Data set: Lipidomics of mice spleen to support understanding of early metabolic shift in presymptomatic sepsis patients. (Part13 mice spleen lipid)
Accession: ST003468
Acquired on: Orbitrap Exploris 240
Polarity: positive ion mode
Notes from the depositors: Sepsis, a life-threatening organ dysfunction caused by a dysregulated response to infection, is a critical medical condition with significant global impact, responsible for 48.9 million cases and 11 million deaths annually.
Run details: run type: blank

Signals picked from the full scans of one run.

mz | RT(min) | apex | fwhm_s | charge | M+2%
280.890 | 15.23 | 6.6e4 | 50 | - | -
549.918 | 15.23 | 6.1e4 | 18 | - | -
500.321 | 15.23 | 5.4e4 | 15 | - | -
936.823 | 15.24 | 1.7e5 | 9 | 1 | -
941.778 | 15.24 | 9.7e4 | 11 | - | -
779.573 | 15.24 | 8.5e4 | 5 | - | -
728.535 | 15.24 | 6.8e4 | 8 | - | -
803.589 | 15.24 | 6.3e4 | 9 | - | -
813.593 | 15.24 | 5.9e4 | 9 | - | -
823.601 | 15.24 | 5.6e4 | 6 | - | -
623.803 | 15.24 | 5.6e4 | 11 | - | -
637.469 | 15.24 | 5.5e4 | 11 | - | -
346.881 | 15.24 | 5.2e4 | 24 | - | -
741.679 | 15.25 | 6.3e4 | 13 | - | -
624.237 | 15.25 | 5.5e4 | 42 | - | -
549.507 | 15.25 | 5.0e4 | 44 | - | -
913.747 | 15.26 | 7.8e4 | 8 | - | -
861.630 | 15.26 | 7.7e4 | 8 | - | -
687.506 | 15.26 | 7.6e4 | 15 | - | -
682.514 | 15.26 | 5.3e4 | 8 | - | -
491.309 | 15.27 | 8.6e4 | 28 | - | -
796.582 | 15.27 | 7.1e4 | 8 | - | -
587.868 | 15.27 | 7.1e4 | 34 | - | -
852.250 | 15.27 | 6.3e4 | 20 | - | -
942.782 | 15.27 | 6.2e4 | 10 | - | -
849.629 | 15.27 | 6.0e4 | 14 | - | -
847.619 | 15.27 | 5.9e4 | 13 | - | -
609.881 | 15.27 | 5.9e4 | 9 | - | -
908.792 | 15.27 | 5.9e4 | 12 | 1 | -
595.372 | 15.27 | 5.2e4 | 11 | - | -
964.853 | 15.28 | 6.5e4 | 10 | - | -
933.694 | 15.28 | 5.8e4 | 8 | - | -
712.523 | 15.28 | 5.3e4 | 4 | - | -
1411.430 | 15.29 | 1.3e5 | 4 | 1 | 86
513.419 | 15.29 | 7.9e4 | 161 | - | -
1410.431 | 15.29 | 7.6e4 | 4 | - | -
830.420 | 15.31 | 1.7e5 | 3 | 1 | -
864.636 | 15.31 | 6.5e4 | 19 | - | -
666.683 | 15.31 | 5.2e4 | 18 | - | -
659.481 | 15.32 | 7.0e4 | 4 | - | -
788.578 | 15.32 | 6.1e4 | 4 | - | -
840.624 | 15.32 | 5.2e4 | 19 | - | -
972.772 | 15.33 | 9.1e4 | 13 | 1 | -
977.726 | 15.33 | 7.4e4 | 15 | - | -
791.587 | 15.33 | 5.4e4 | 4 | - | -
717.600 | 15.34 | 1.9e5 | 8 | 1 | -
768.708 | 15.34 | 1.8e5 | 8 | 1 | -
733.575 | 15.34 | 8.4e4 | 5 | - | -
820.603 | 15.34 | 5.9e4 | 13 | - | -
848.625 | 15.34 | 5.8e4 | 5 | - | -
779.579 | 15.34 | 5.7e4 | 13 | - | -
894.999 | 15.34 | 5.4e4 | 13 | - | -
834.614 | 15.34 | 4.9e4 | 4 | - | -
740.712 | 15.35 | 5.9e4 | 13 | - | -
710.702 | 15.35 | 5.3e4 | 7 | - | -
956.707 | 15.35 | 5.0e4 | 5 | - | -
241.204 | 15.35 | 4.9e4 | 5 | - | -
1013.750 | 15.36 | 6.1e4 | 39 | - | -
601.374 | 15.36 | 4.8e4 | 22 | - | -
775.566 | 15.37 | 5.3e4 | 7 | - | -
521.829 | 15.38 | 5.8e4 | 63 | - | -
994.330 | 15.39 | 1.6e5 | 7 | 1 | 77
811.603 | 15.39 | 7.1e4 | 7 | - | -
636.981 | 15.39 | 5.3e4 | 19 | - | -
628.464 | 15.39 | 5.1e4 | 13 | - | -
584.359 | 15.39 | 4.8e4 | 40 | - | -
953.375 | 15.40 | 5.0e4 | 12 | - | -
225.043 | 15.42 | 6.2e4 | 76 | - | -
754.692 | 15.43 | 7.3e4 | 14 | - | -
861.631 | 15.43 | 7.2e4 | 12 | - | -
710.520 | 15.43 | 6.0e4 | 9 | - | -
777.574 | 15.43 | 5.9e4 | 9 | - | -
357.927 | 15.43 | 5.4e4 | 10 | - | -
1014.252 | 15.43 | 5.1e4 | 7 | - | -
837.292 | 15.43 | 4.9e4 | 9 | - | -
1169.343 | 15.44 | 2.3e5 | 4 | - | -
755.553 | 15.44 | 7.9e4 | 5 | - | -
1157.331 | 15.44 | 7.5e4 | 3 | - | -
779.246 | 15.44 | 6.6e4 | 14 | - | -
1156.332 | 15.44 | 6.5e4 | 3 | - | -
793.581 | 15.44 | 6.4e4 | 7 | - | -
927.689 | 15.44 | 5.6e4 | 6 | - | -
1159.354 | 15.44 | 5.0e4 | 9 | - | -
593.442 | 15.44 | 4.9e4 | 10 | - | -
895.334 | 15.44 | 4.8e4 | 7 | - | -
300.202 | 15.45 | 6.4e4 | 71 | - | -
1043.272 | 15.45 | 5.6e4 | 10 | - | -
499.816 | 15.45 | 5.4e4 | 13 | - | -
469.296 | 15.46 | 4.9e4 | 18 | - | -
817.276 | 15.47 | 5.7e4 | 10 | - | -
734.527 | 15.47 | 5.3e4 | 16 | - | -
486.867 | 15.47 | 4.8e4 | 8 | - | -
1485.449 | 15.49 | 6.6e4 | 3 | 1 | -
842.708 | 15.49 | 6.1e4 | 14 | 1 | -
687.507 | 15.49 | 5.2e4 | 10 | - | -
914.347 | 15.49 | 5.1e4 | 11 | - | -
983.716 | 15.49 | 5.0e4 | 7 | - | -
680.693 | 15.50 | 9.4e4 | 8 | - | -
875.986 | 15.50 | 5.5e4 | 7 | - | -
691.505 | 15.50 | 5.0e4 | 6 | - | -
377.326 | 15.51 | 6.6e4 | 80 | - | -
716.519 | 15.51 | 6.1e4 | 21 | - | -
1042.769 | 15.51 | 6.0e4 | 32 | - | -
287.200 | 15.51 | 5.9e4 | 40 | - | -
497.424 | 15.51 | 5.1e4 | 9 | - | -
863.635 | 15.51 | 4.9e4 | 13 | - | -
724.718 | 15.52 | 1.4e5 | 8 | 1 | -
777.577 | 15.52 | 8.0e4 | 9 | - | -
1072.297 | 15.52 | 7.8e4 | 26 | - | -
746.700 | 15.52 | 7.4e4 | 6 | - | -
836.622 | 15.52 | 6.5e4 | 16 | - | -
856.305 | 15.52 | 6.4e4 | 10 | - | -
656.495 | 15.52 | 5.7e4 | 22 | - | -
665.461 | 15.52 | 5.4e4 | 40 | - | -
775.565 | 15.54 | 7.8e4 | 15 | - | -
718.529 | 15.54 | 6.9e4 | 5 | - | -
615.454 | 15.54 | 6.1e4 | 22 | - | -
735.537 | 15.54 | 5.9e4 | 19 | - | -
991.733 | 15.54 | 5.4e4 | 7 | - | -
832.240 | 15.54 | 5.4e4 | 6 | - | -
726.661 | 15.54 | 5.0e4 | 12 | - | -
878.645 | 15.55 | 5.3e4 | 7 | - | -
797.583 | 15.55 | 5.3e4 | 5 | - | -
834.617 | 15.55 | 4.9e4 | 5 | - | -
636.980 | 15.55 | 4.8e4 | 6 | - | -
767.564 | 15.56 | 5.2e4 | 3 | - | -
835.617 | 15.58 | 6.3e4 | 13 | - | -
917.265 | 15.59 | 6.2e4 | 3 | - | -
623.804 | 15.60 | 5.7e4 | 11 | - | -
847.618 | 15.60 | 5.5e4 | 9 | - | -
749.549 | 15.61 | 7.4e4 | 32 | - | -
856.723 | 15.61 | 6.3e4 | 12 | - | -
776.573 | 15.61 | 6.2e4 | 32 | - | -
762.561 | 15.61 | 5.6e4 | 7 | - | -
825.603 | 15.61 | 4.9e4 | 11 | - | -
1068.349 | 15.62 | 1.1e5 | 5 | 1 | 107
796.582 | 15.62 | 7.5e4 | 13 | - | -
1062.781 | 15.62 | 7.1e4 | 42 | - | -
806.592 | 15.62 | 6.0e4 | 4 | - | -
810.717 | 15.62 | 5.3e4 | 5 | - | -
914.675 | 15.62 | 5.2e4 | 5 | - | -
702.413 | 15.62 | 5.1e4 | 5 | - | -
604.791 | 15.62 | 5.0e4 | 11 | - | -
934.881 | 15.64 | 2.2e5 | 7 | 1 | 19
224.956 | 15.64 | 6.2e4 | 53 | - | -
834.615 | 15.64 | 5.6e4 | 9 | - | -
760.551 | 15.64 | 5.5e4 | 7 | - | -
861.678 | 15.65 | 5.3e4 | 14 | - | -
985.729 | 15.66 | 6.8e4 | 46 | - | -
817.276 | 15.66 | 6.5e4 | 19 | - | -
1024.621 | 15.66 | 6.4e4 | 41 | - | -
912.786 | 15.66 | 6.2e4 | 9 | - | -
604.456 | 15.66 | 6.1e4 | 6 | - | -
837.291 | 15.66 | 5.8e4 | 16 | - | -
834.229 | 15.66 | 5.6e4 | 13 | - | -
1243.361 | 15.67 | 1.9e5 | 4 | - | -
803.590 | 15.67 | 8.7e4 | 7 | - | -
869.648 | 15.67 | 7.9e4 | 20 | - | -
612.163 | 15.67 | 6.2e4 | 30 | - | -
587.868 | 15.67 | 5.2e4 | 8 | - | -
991.735 | 15.67 | 5.1e4 | 5 | - | -
914.347 | 15.68 | 6.4e4 | 11 | - | -
201.008 | 15.68 | 5.0e4 | 41 | - | -
817.943 | 15.69 | 7.9e4 | 39 | - | -
769.565 | 15.69 | 5.8e4 | 5 | - | -
755.221 | 15.69 | 5.2e4 | 7 | - | -
277.910 | 15.69 | 4.9e4 | 17 | - | -
852.249 | 15.70 | 7.6e4 | 5 | - | -
694.708 | 15.70 | 4.9e4 | 5 | - | -
840.625 | 15.71 | 6.0e4 | 14 | - | -
738.734 | 15.71 | 5.8e4 | 8 | - | -
571.429 | 15.71 | 5.3e4 | 29 | - | -
477.302 | 15.71 | 5.2e4 | 9 | - | -
796.740 | 15.72 | 1.8e5 | 12 | 1 | -
911.666 | 15.72 | 8.9e4 | 13 | - | -
631.393 | 15.72 | 5.5e4 | 8 | - | -
818.593 | 15.72 | 5.4e4 | 8 | - | -
953.773 | 15.73 | 1.2e5 | 3 | 2 | -
761.607 | 15.73 | 9.1e4 | 8 | 1 | -
782.723 | 15.73 | 8.8e4 | 14 | - | -
687.508 | 15.73 | 6.0e4 | 16 | - | -
609.881 | 15.73 | 5.0e4 | 16 | - | -
754.552 | 15.73 | 4.9e4 | 5 | - | -
927.689 | 15.73 | 4.8e4 | 8 | - | -
745.628 | 15.75 | 1.6e5 | 7 | 1 | -
757.557 | 15.75 | 6.2e4 | 9 | - | -
832.239 | 15.75 | 5.4e4 | 10 | - | -
955.273 | 15.76 | 5.8e4 | 3 | - | -
892.666 | 15.76 | 5.3e4 | 9 | - | -
745.547 | 15.78 | 9.5e4 | 9 | - | -
214.089 | 15.78 | 9.0e4 | 172 | - | -
870.739 | 15.78 | 8.6e4 | 17 | - | -
639.659 | 15.78 | 6.4e4 | 16 | - | -
1100.813 | 15.78 | 5.7e4 | 5 | - | -
281.052 | 15.78 | 5.1e4 | 22 | - | -
871.740 | 15.79 | 9.7e4 | 9 | - | -
766.692 | 15.79 | 6.2e4 | 12 | - | -
1008.731 | 15.79 | 5.6e4 | 7 | - | -
818.100 | 15.79 | 5.1e4 | 6 | - | -
1043.273 | 15.79 | 4.9e4 | 15 | - | -
866.780 | 15.80 | 9.4e4 | 9 | - | -
686.205 | 15.80 | 5.4e4 | 7 | - | -
875.697 | 15.80 | 5.2e4 | 12 | - | -
922.842 | 15.82 | 5.1e4 | 6 | - | -
601.374 | 15.82 | 5.1e4 | 7 | - | -
891.664 | 15.83 | 7.0e4 | 13 | - | -
797.928 | 15.83 | 6.0e4 | 16 | - | -
875.319 | 15.83 | 5.2e4 | 8 | - | -
1143.368 | 15.84 | 1.2e5 | 4 | 1 | 67
1142.368 | 15.84 | 8.4e4 | 4 | - | -
919.927 | 15.84 | 7.0e4 | 7 | - | -
1101.315 | 15.84 | 6.0e4 | 28 | - | -
965.712 | 15.84 | 4.9e4 | 5 | - | -
792.707 | 15.86 | 1.1e5 | 10 | 1 | -
846.836 | 15.86 | 6.8e4 | 7 | - | -
710.519 | 15.86 | 5.8e4 | 11 | - | -
797.663 | 15.86 | 5.3e4 | 4 | - | -
1068.646 | 15.86 | 5.2e4 | 7 | - | -
788.682 | 15.86 | 5.1e4 | 4 | - | -
1317.380 | 15.87 | 1.9e5 | 3 | - | -
708.723 | 15.87 | 1.0e5 | 11 | 1 | -
791.587 | 15.87 | 7.1e4 | 12 | - | -
867.783 | 15.87 | 5.1e4 | 7 | - | -
796.582 | 15.87 | 4.9e4 | 4 | - | -
310.009 | 15.88 | 7.6e4 | 76 | - | -
786.577 | 15.88 | 6.9e4 | 6 | - | -
782.581 | 15.88 | 6.3e4 | 7 | - | -
835.617 | 15.88 | 6.2e4 | 10 | - | -
793.578 | 15.88 | 6.1e4 | 10 | - | -
851.251 | 15.88 | 5.7e4 | 11 | - | -
754.692 | 15.89 | 1.4e5 | 11 | - | -
682.180 | 15.89 | 1.2e5 | 20 | - | -
990.782 | 15.89 | 9.8e4 | 3 | - | -
781.820 | 15.89 | 6.8e4 | 4 | - | -
818.723 | 15.89 | 6.0e4 | 3 | - | -
767.065 | 15.90 | 1.0e5 | 5 | - | -
730.705 | 15.90 | 9.4e4 | 7 | - | -
743.546 | 15.90 | 9.0e4 | 12 | - | -
1040.632 | 15.90 | 8.2e4 | 56 | - | -
294.939 | 15.90 | 7.0e4 | 29 | - | -
799.254 | 15.90 | 6.8e4 | 7 | - | -
752.750 | 15.91 | 1.3e5 | 8 | 1 | -
731.535 | 15.91 | 1.3e5 | 12 | - | -
856.304 | 15.91 | 1.1e5 | 22 | - | -
937.571 | 15.91 | 1.0e5 | 15 | - | -
774.732 | 15.91 | 9.4e4 | 12 | - | -
765.576 | 15.91 | 8.3e4 | 39 | - | -
884.755 | 15.91 | 8.0e4 | 14 | - | -
653.408 | 15.91 | 6.5e4 | 32 | - | -
551.345 | 15.91 | 6.4e4 | 14 | - | -
447.118 | 15.91 | 5.7e4 | 10 | - | -
755.696 | 15.92 | 1.3e5 | 9 | - | -
744.453 | 15.92 | 1.2e5 | 172 | - | -
784.721 | 15.92 | 1.2e5 | 8 | - | -
896.771 | 15.92 | 1.1e5 | 5 | - | -
607.458 | 15.92 | 1.0e5 | 16 | - | -
830.609 | 15.92 | 9.6e4 | 8 | - | -
636.479 | 15.92 | 9.2e4 | 24 | - | -
777.575 | 15.92 | 9.0e4 | 16 | - | -
869.647 | 15.92 | 8.9e4 | 13 | - | -
780.571 | 15.92 | 8.3e4 | 5 | - | -
661.495 | 15.92 | 8.0e4 | 21 | - | -
1020.698 | 15.92 | 7.9e4 | 69 | - | -
836.623 | 15.92 | 7.6e4 | 8 | - | -
391.284 | 15.92 | 7.6e4 | 77 | - | -
847.620 | 15.92 | 7.1e4 | 12 | - | -
801.586 | 15.92 | 6.6e4 | 11 | - | -
453.343 | 15.92 | 6.5e4 | 54 | - | -
631.393 | 15.92 | 6.4e4 | 5 | - | -
746.260 | 15.92 | 5.9e4 | 6 | - | -
746.044 | 15.92 | 5.8e4 | 5 | - | -
305.303 | 15.92 | 5.7e4 | 54 | - | -
687.505 | 15.92 | 5.6e4 | 3 | - | -
909.555 | 15.92 | 5.2e4 | 48 | - | -
279.159 | 15.92 | 5.1e4 | 13 | - | -
727.643 | 15.93 | 2.2e5 | 3 | - | -
1388.175 | 15.93 | 1.8e5 | 5 | 1 | 67
770.707 | 15.93 | 1.4e5 | 12 | - | -
956.210 | 15.93 | 9.8e4 | 13 | - | -
776.572 | 15.93 | 9.0e4 | 18 | - | -
749.549 | 15.93 | 7.7e4 | 13 | - | -
672.491 | 15.93 | 7.7e4 | 32 | - | -
1014.252 | 15.93 | 6.8e4 | 48 | - | -
706.545 | 15.93 | 6.1e4 | 6 | - | -
770.565 | 15.93 | 6.1e4 | 6 | - | -
346.881 | 15.93 | 5.8e4 | 22 | - | -
439.382 | 15.93 | 5.7e4 | 46 | - | -
436.261 | 15.93 | 5.2e4 | 6 | - | -
203.086 | 15.94 | 2.2e5 | 6 | - | -
771.711 | 15.94 | 1.2e5 | 7 | - | -
665.499 | 15.94 | 1.1e5 | 24 | - | -
272.944 | 15.94 | 1.0e5 | 110 | - | -
753.562 | 15.94 | 9.3e4 | 11 | - | -
718.531 | 15.94 | 9.3e4 | 3 | - | -
623.804 | 15.94 | 7.6e4 | 23 | - | -
788.578 | 15.94 | 7.2e4 | 16 | - | -
811.758 | 15.94 | 7.0e4 | 8 | - | -
464.431 | 15.94 | 6.9e4 | 65 | - | -
1072.296 | 15.94 | 6.8e4 | 40 | - | -
350.254 | 15.94 | 6.5e4 | 22 | - | -
568.348 | 15.94 | 6.4e4 | 53 | - | -
430.914 | 15.94 | 5.5e4 | 25 | - | -
579.361 | 15.94 | 5.5e4 | 5 | - | -
492.884 | 15.94 | 5.0e4 | 17 | - | -
837.291 | 15.95 | 8.7e4 | 16 | - | -
733.547 | 15.95 | 8.6e4 | 18 | - | -
686.505 | 15.95 | 8.2e4 | 34 | - | -
985.231 | 15.95 | 8.0e4 | 16 | - | -
642.479 | 15.95 | 7.0e4 | 26 | - | -
1035.681 | 15.95 | 6.6e4 | 58 | - | -
672.526 | 15.95 | 6.5e4 | 83 | - | -
701.861 | 15.95 | 6.3e4 | 6 | - | -
659.481 | 15.95 | 5.6e4 | 22 | - | -
388.410 | 15.95 | 5.4e4 | 7 | - | -
953.581 | 15.95 | 4.8e4 | 6 | - | -
708.586 | 15.96 | 2.0e5 | 10 | - | -
780.708 | 15.96 | 1.1e5 | 12 | - | -
690.500 | 15.96 | 1.1e5 | 22 | - | -
543.842 | 15.96 | 8.2e4 | 19 | - | -
1007.725 | 15.96 | 7.8e4 | 80 | - | -
963.913 | 15.96 | 6.4e4 | 4 | - | -
785.726 | 15.96 | 6.0e4 | 5 | - | -
425.914 | 15.96 | 5.3e4 | 3 | - | -
842.618 | 15.98 | 9.7e4 | 7 | - | -
745.548 | 15.98 | 9.1e4 | 13 | - | -
779.244 | 15.98 | 8.0e4 | 23 | - | -
510.400 | 15.98 | 7.3e4 | 63 | - | -
726.530 | 15.98 | 6.8e4 | 11 | - | -
519.139 | 15.98 | 5.3e4 | 4 | - | -
811.678 | 15.98 | 5.1e4 | 5 | - | -
817.275 | 15.99 | 8.3e4 | 4 | - | -
609.881 | 15.99 | 8.1e4 | 5 | - | -
776.473 | 15.99 | 7.9e4 | 81 | - | -
281.905 | 15.99 | 6.7e4 | 110 | - | -
798.594 | 16.00 | 1.0e5 | 13 | - | -
806.594 | 16.00 | 8.3e4 | 22 | - | -
875.650 | 16.00 | 8.2e4 | 13 | - | -
1130.333 | 16.00 | 6.6e4 | 12 | - | -
665.461 | 16.00 | 6.5e4 | 23 | - | -
956.708 | 16.00 | 6.2e4 | 13 | - | -
494.442 | 16.00 | 5.4e4 | 18 | - | -
573.359 | 16.00 | 5.4e4 | 8 | - | -
940.817 | 16.01 | 1.3e5 | 12 | 1 | -
1027.794 | 16.01 | 9.7e4 | 3 | 1 | -
910.663 | 16.01 | 9.6e4 | 49 | - | -
779.580 | 16.01 | 8.9e4 | 5 | - | -
799.587 | 16.01 | 7.8e4 | 9 | - | -
787.076 | 16.01 | 6.6e4 | 6 | - | -
673.415 | 16.01 | 6.1e4 | 17 | - | -
601.472 | 16.01 | 5.0e4 | 6 | - | -
806.721 | 16.02 | 9.7e4 | 9 | 1 | -
671.243 | 16.02 | 8.3e4 | 48 | - | -
926.802 | 16.02 | 8.2e4 | 26 | 1 | -
612.163 | 16.02 | 5.4e4 | 8 | - | -
357.147 | 16.02 | 5.1e4 | 21 | - | -
955.836 | 16.03 | 1.8e5 | 10 | 1 | -
980.595 | 16.03 | 1.1e5 | 172 | 1 | -
782.580 | 16.03 | 8.6e4 | 8 | - | -
469.393 | 16.03 | 7.4e4 | 68 | - | -
584.437 | 16.03 | 6.5e4 | 3 | - | -
309.227 | 16.03 | 6.4e4 | 21 | - | -
732.447 | 16.03 | 5.7e4 | 21 | - | -
934.028 | 16.03 | 5.5e4 | 5 | - | -
497.424 | 16.03 | 5.5e4 | 24 | - | -
643.820 | 16.03 | 4.9e4 | 7 | - | -
984.726 | 16.04 | 9.9e4 | 28 | - | -
716.521 | 16.04 | 8.8e4 | 25 | - | -
722.738 | 16.04 | 7.8e4 | 7 | - | -
769.564 | 16.04 | 7.5e4 | 5 | - | -
436.400 | 16.04 | 6.9e4 | 24 | - | -
817.944 | 16.04 | 6.8e4 | 15 | - | -
848.626 | 16.04 | 6.8e4 | 3 | - | -
529.333 | 16.04 | 6.4e4 | 4 | - | -
480.426 | 16.04 | 6.1e4 | 81 | - | -
212.143 | 16.04 | 5.2e4 | 20 | - | -
1217.390 | 16.05 | 1.4e5 | 3 | 1 | -
779.248 | 16.05 | 1.1e5 | 9 | - | -
631.393 | 16.05 | 8.2e4 | 5 | - | -
861.631 | 16.05 | 7.2e4 | 7 | - | -
628.464 | 16.05 | 7.2e4 | 12 | - | -
801.587 | 16.05 | 6.5e4 | 5 | - | -
439.382 | 16.05 | 6.3e4 | 21 | - | -
1101.816 | 16.05 | 6.2e4 | 7 | - | -
291.253 | 16.05 | 5.8e4 | 17 | - | -
282.905 | 16.05 | 5.4e4 | 21 | - | -
691.506 | 16.05 | 5.2e4 | 6 | - | -
604.455 | 16.05 | 4.8e4 | 9 | - | -
1391.399 | 16.06 | 1.8e5 | 3 | 1 | -
850.251 | 16.06 | 7.2e4 | 23 | - | -
1042.769 | 16.06 | 6.9e4 | 15 | - | -
611.185 | 16.06 | 6.5e4 | 68 | - | -
329.005 | 16.06 | 6.0e4 | 22 | - | -
639.659 | 16.06 | 5.0e4 | 15 | - | -
1024.621 | 16.07 | 7.4e4 | 20 | - | -
895.336 | 16.07 | 7.0e4 | 5 | - | -
569.433 | 16.07 | 6.9e4 | 19 | - | -
933.693 | 16.07 | 6.8e4 | 9 | - | -
1013.750 | 16.07 | 6.1e4 | 4 | - | -
534.283 | 16.07 | 4.9e4 | 5 | - | -
832.740 | 16.07 | 4.8e4 | 5 | - | -
